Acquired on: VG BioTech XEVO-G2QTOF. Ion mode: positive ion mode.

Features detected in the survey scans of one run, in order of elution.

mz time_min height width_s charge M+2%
182.985 0.27 5.5e2 3 - -
130.969 0.45 6.1e2 1 - -
186.956 0.47 7.5e2 4 - -
135.945 0.49 7.8e2 13 - -
113.963 0.50 6.0e2 4 - -
186.956 0.57 8.4e2 11 - -
113.963 0.60 6.1e2 1 - -
130.967 0.68 9.0e2 2 - -
156.016 0.71 8.0e2 1 - -
411.928 0.72 7.1e2 1 - -
526.901 0.72 6.8e2 1 - -
526.907 0.72 9.1e2 1 - -
583.887 0.72 5.5e2 1 - -
314.956 0.73 6.6e2 1 - -
185.964 0.73 6.1e2 1 - -
410.923 0.73 1.7e3 1 - -
226.989 0.73 1.4e3 1 - -
243.000 0.73 5.9e2 1 - -
639.871 0.73 1.7e3 1 - -
412.920 0.73 1.5e3 1 - -
641.863 0.73 9.5e2 1 - -
612.901 0.74 8.6e2 1 1 -
611.906 0.74 5.9e2 1 - -
385.929 0.74 1.8e3 1 - -
496.906 0.74 8.3e2 1 - -
613.887 0.74 5.9e2 1 - -
525.897 0.74 5.7e2 2 - -
585.884 0.74 5.5e2 1 - -
498.913 0.74 7.5e2 2 - -
271.952 0.74 6.9e2 1 - -
412.915 0.74 8.5e2 1 - -
642.899 0.74 1.3e3 1 - -
203.964 0.74 8.9e2 1 - -
452.890 0.74 8.4e2 1 - -
496.924 0.74 6.8e2 1 - -
470.914 0.75 9.0e2 3 - -
610.898 0.75 8.8e2 1 - -
582.882 0.75 7.7e2 1 - -
265.014 0.75 6.6e2 1 - -
113.010 0.75 6.0e2 3 - -
